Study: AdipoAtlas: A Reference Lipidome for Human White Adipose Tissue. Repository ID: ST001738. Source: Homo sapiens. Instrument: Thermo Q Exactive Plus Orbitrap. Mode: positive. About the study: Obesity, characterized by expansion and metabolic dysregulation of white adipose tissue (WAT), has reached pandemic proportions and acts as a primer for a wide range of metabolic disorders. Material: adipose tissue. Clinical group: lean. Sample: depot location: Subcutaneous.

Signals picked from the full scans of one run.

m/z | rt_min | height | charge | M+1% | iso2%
153.114 | 6.91 | 3.9e5 | - | - | -
151.098 | 6.91 | 2.8e5 | - | - | -
453.294 | 6.91 | 2.4e5 | 2 | 57 | -
186.996 | 6.92 | 1.9e6 | - | - | -
173.079 | 6.95 | 2.2e5 | - | - | -
158.154 | 6.98 | 7.9e5 | - | - | -
829.532 | 6.98 | 6.6e5 | 1 | 40 | -
162.969 | 6.98 | 5.6e5 | - | - | -
511.328 | 6.98 | 5.2e5 | 2 | 67 | -
559.033 | 7.00 | 9.5e5 | 3 | 85 | -
543.310 | 7.00 | 2.5e5 | - | - | -
222.005 | 7.01 | 1.3e6 | - | - | -
830.034 | 7.01 | 6.2e5 | - | - | -
821.535 | 7.01 | 2.6e5 | 1 | 48 | -
560.036 | 7.01 | 2.2e5 | - | - | -
474.793 | 7.04 | 3.1e5 | - | - | -
153.064 | 7.04 | 2.3e5 | - | - | -
184.145 | 7.05 | 5.6e5 | - | - | -
189.074 | 7.05 | 2.6e5 | - | - | -
542.808 | 7.08 | 4.8e5 | - | - | -
545.286 | 7.08 | 3.6e5 | 1 | 24 | -
553.339 | 7.08 | 5.6e5 | 2 | 50 | -
474.255 | 7.08 | 3.6e5 | 1 | 26 | -
297.991 | 7.09 | 3.0e5 | - | - | -
315.964 | 7.12 | 2.5e5 | - | - | -
553.701 | 7.12 | 2.5e5 | - | - | -
822.036 | 7.12 | 2.5e5 | - | - | -
214.095 | 7.15 | 3.8e5 | - | - | -
574.377 | 7.16 | 4.5e5 | - | - | -
335.110 | 7.17 | 1.8e6 | 1 | 14 | 7
199.189 | 7.18 | 9.5e5 | - | - | -
583.052 | 7.18 | 3.3e5 | 3 | 116 | -
165.051 | 7.19 | 2.2e6 | 1 | 13 | -
210.059 | 7.19 | 8.6e5 | - | - | -
335.102 | 7.19 | 8.0e5 | 1 | 15 | -
509.313 | 7.19 | 2.3e5 | 2 | 49 | -
583.721 | 7.19 | 2.3e5 | - | - | -
852.548 | 7.19 | 2.3e5 | - | - | -
807.519 | 7.20 | 7.2e5 | 2 | 88 | -
544.358 | 7.20 | 5.8e5 | - | - | -
170.129 | 7.20 | 4.3e5 | - | - | -
357.092 | 7.20 | 4.2e5 | 1 | 14 | -
346.713 | 7.20 | 3.0e5 | 2 | 35 | -
235.913 | 7.20 | 2.4e5 | - | - | -
376.729 | 7.21 | 3.3e5 | 2 | 42 | -
233.915 | 7.22 | 2.9e5 | - | - | -
545.026 | 7.22 | 2.7e5 | - | - | -
300.166 | 7.23 | 2.2e5 | - | - | -
598.062 | 7.24 | 2.7e5 | - | - | -
433.296 | 7.24 | 2.4e5 | 2 | 60 | -
544.692 | 7.25 | 5.1e5 | - | - | -
214.084 | 7.26 | 5.1e5 | - | - | -
398.202 | 7.26 | 3.9e5 | 1 | 23 | -
403.158 | 7.26 | 2.4e5 | - | - | -
418.739 | 7.27 | 2.2e5 | 2 | 47 | -
650.440 | 7.29 | 6.9e5 | 1 | 43 | -
427.328 | 7.30 | 4.9e5 | 2 | 65 | -
597.728 | 7.30 | 2.8e5 | - | - | -
541.835 | 7.30 | 2.3e5 | - | - | -
541.334 | 7.32 | 7.7e5 | - | - | -
837.682 | 7.32 | 7.2e5 | - | - | -
531.818 | 7.32 | 2.7e5 | - | - | -
787.669 | 7.33 | 7.8e5 | 1 | 45 | -
475.307 | 7.33 | 3.0e5 | - | - | -
851.545 | 7.34 | 4.9e5 | 2 | 75 | -
568.711 | 7.34 | 2.6e5 | - | - | -
573.708 | 7.36 | 8.8e5 | 3 | 89 | -
180.979 | 7.38 | 2.1e6 | 1 | 4 | -
789.685 | 7.38 | 2.0e6 | 1 | 48 | 15
803.701 | 7.38 | 3.5e5 | 1 | 58 | -
817.717 | 7.39 | 5.7e5 | 1 | 53 | 17
496.806 | 7.41 | 3.6e5 | - | - | -
533.341 | 7.41 | 3.1e5 | 2 | 54 | -
568.377 | 7.41 | 2.9e5 | - | - | -
761.654 | 7.42 | 1.5e6 | 1 | 44 | 12
839.701 | 7.43 | 3.8e5 | 1 | 66 | -
874.060 | 7.43 | 3.1e5 | - | - | -
731.607 | 7.43 | 3.0e5 | 1 | 59 | -
496.304 | 7.44 | 8.3e5 | 1 | 16 | -
564.822 | 7.45 | 2.8e5 | - | - | -
184.073 | 7.45 | 2.3e5 | - | - | -
833.650 | 7.47 | 1.6e6 | 1 | 62 | -
755.604 | 7.47 | 3.5e5 | 1 | 44 | -
442.229 | 7.47 | 2.9e5 | 1 | 27 | -
825.685 | 7.47 | 5.7e5 | 1 | 57 | -
217.089 | 7.47 | 4.1e5 | - | - | -
425.312 | 7.48 | 1.1e6 | - | - | -
851.641 | 7.48 | 7.2e5 | 1 | 60 | 11
849.625 | 7.48 | 3.5e5 | - | - | -
849.682 | 7.48 | 3.1e5 | - | - | -
733.622 | 7.49 | 2.2e6 | 1 | 47 | -
184.073 | 7.50 | 5.9e5 | - | - | -
425.813 | 7.51 | 6.1e5 | - | - | -
435.808 | 7.52 | 2.4e5 | - | - | -
831.652 | 7.52 | 2.2e5 | 2 | 84 | -
832.657 | 7.53 | 3.7e5 | 2 | 129 | -
821.651 | 7.53 | 8.1e5 | - | - | -
797.654 | 7.53 | 8.0e5 | 1 | 56 | -
841.716 | 7.53 | 7.2e5 | 1 | 62 | -
719.606 | 7.53 | 5.4e5 | 1 | 36 | -
418.331 | 7.53 | 4.0e5 | 2 | 54 | -
830.536 | 7.53 | 2.9e5 | - | - | -
735.629 | 7.53 | 2.9e5 | - | - | -
435.306 | 7.54 | 5.1e5 | - | - | -
559.702 | 7.54 | 3.5e5 | - | - | -
575.352 | 7.54 | 2.8e5 | - | - | -
412.304 | 7.57 | 7.1e5 | 2 | 48 | -
427.322 | 7.57 | 4.3e5 | - | - | -
217.089 | 7.57 | 4.2e5 | - | - | -
419.311 | 7.57 | 3.6e5 | 2 | 57 | -
372.273 | 7.58 | 4.3e5 | - | - | -
727.573 | 7.59 | 1.6e6 | 1 | 41 | 8
783.638 | 7.59 | 1.5e6 | 1 | 53 | -
807.635 | 7.59 | 1.4e6 | 1 | 44 | -
829.532 | 7.59 | 5.3e5 | 2 | 93 | -
822.654 | 7.59 | 4.4e5 | - | - | -
824.669 | 7.59 | 4.1e5 | - | - | -
830.720 | 7.59 | 3.8e5 | 1 | 32 | -
743.547 | 7.59 | 2.7e5 | - | - | -
559.367 | 7.59 | 5.6e5 | - | - | -
427.829 | 7.59 | 2.7e5 | - | - | -
825.625 | 7.60 | 2.5e5 | 1 | 51 | 46
809.652 | 7.61 | 2.3e6 | 1 | 56 | -
771.638 | 7.61 | 9.0e5 | 1 | 49 | -
829.716 | 7.61 | 7.7e5 | - | - | -
823.667 | 7.61 | 6.6e5 | - | - | -
838.686 | 7.61 | 4.3e5 | - | - | -
691.575 | 7.61 | 3.6e5 | 1 | 34 | -
420.319 | 7.61 | 2.6e5 | 2 | 59 | -
397.787 | 7.64 | 2.2e5 | - | - | -
427.328 | 7.65 | 4.0e5 | - | - | -
779.603 | 7.65 | 3.7e5 | 1 | 44 | -
413.813 | 7.66 | 4.6e5 | 2 | 33 | -
398.288 | 7.66 | 3.0e5 | - | - | -
776.603 | 7.66 | 2.4e5 | - | - | -
425.836 | 7.66 | 2.2e5 | 2 | 42 | -
737.641 | 7.66 | 1.1e6 | - | - | -
677.560 | 7.66 | 9.4e5 | 1 | 39 | 13
399.296 | 7.66 | 6.5e5 | 1 | 19 | -
831.695 | 7.66 | 6.3e5 | 1 | 55 | -
344.192 | 7.66 | 4.4e5 | 1 | 22 | -
214.095 | 7.66 | 4.3e5 | - | - | -
433.825 | 7.66 | 3.9e5 | - | - | -
589.052 | 7.66 | 3.3e5 | - | - | -
806.642 | 7.66 | 2.2e5 | 2 | 69 | -
583.387 | 7.66 | 2.2e5 | - | - | -
781.620 | 7.67 | 1.5e6 | - | - | -
388.801 | 7.67 | 1.1e6 | 2 | 37 | -
795.635 | 7.67 | 3.0e5 | 1 | 54 | -
419.809 | 7.67 | 2.2e5 | 2 | 72 | -
413.312 | 7.68 | 8.7e5 | - | - | -
588.384 | 7.68 | 6.7e5 | 3 | 83 | -
743.606 | 7.68 | 4.6e5 | - | - | -
873.558 | 7.68 | 3.1e5 | - | - | -
782.622 | 7.70 | 6.8e5 | 1 | 21 | -
158.973 | 7.70 | 6.1e5 | - | - | -
399.798 | 7.70 | 4.2e5 | - | - | -
214.084 | 7.71 | 5.0e5 | - | - | -
175.985 | 7.72 | 1.0e6 | - | - | -
837.682 | 7.72 | 8.3e5 | - | - | -
751.572 | 7.72 | 7.5e5 | 1 | 43 | -
384.272 | 7.72 | 4.1e5 | 2 | 52 | -
744.610 | 7.72 | 2.9e5 | - | - | -
767.604 | 7.72 | 2.8e5 | 1 | 41 | -
797.593 | 7.72 | 2.5e5 | - | - | -
562.846 | 7.72 | 2.5e6 | 2 | 42 | -
405.794 | 7.72 | 4.1e5 | 2 | 78 | -
385.280 | 7.73 | 9.0e5 | 2 | 44 | -
158.973 | 7.73 | 6.5e5 | - | - | -
769.562 | 7.73 | 3.7e5 | 1 | 58 | -
739.572 | 7.75 | 4.7e5 | - | - | -
454.389 | 7.75 | 4.0e5 | 1 | 36 | -
175.985 | 7.76 | 9.4e5 | - | - | -
228.069 | 7.76 | 5.6e5 | - | - | -
385.145 | 7.76 | 3.2e5 | - | - | -
386.238 | 7.77 | 5.6e5 | 1 | 17 | -
715.575 | 7.77 | 5.6e5 | 1 | 58 | -
214.095 | 7.77 | 4.4e5 | - | - | -
736.564 | 7.77 | 3.3e5 | 2 | 100 | -
583.052 | 7.77 | 2.7e5 | - | - | -
363.163 | 7.78 | 1.8e6 | 1 | 18 | -
448.342 | 7.78 | 2.5e5 | - | - | -
740.575 | 7.78 | 2.3e5 | - | - | -
341.181 | 7.78 | 1.4e6 | 1 | 15 | -
379.137 | 7.78 | 4.7e5 | 1 | 23 | -
391.778 | 7.79 | 2.1e6 | - | - | -
715.060 | 7.79 | 3.5e5 | 2 | 48 | -
726.058 | 7.79 | 3.4e5 | - | - | -
819.515 | 7.79 | 2.3e5 | - | - | -
741.531 | 7.80 | 1.2e6 | 1 | 44 | 8
372.268 | 7.80 | 6.6e5 | - | - | -
801.543 | 7.80 | 6.0e5 | 1 | 43 | -
731.534 | 7.80 | 4.4e5 | - | - | -
184.071 | 7.80 | 2.6e5 | - | - | -
732.536 | 7.81 | 3.5e5 | 2 | 92 | -
724.054 | 7.81 | 2.4e5 | - | - | -
722.548 | 7.82 | 1.6e6 | 2 | 92 | -
383.789 | 7.82 | 8.8e5 | 2 | 51 | -
175.892 | 7.82 | 6.1e5 | 2 | 12 | -
714.560 | 7.82 | 4.0e5 | 1 | 42 | -
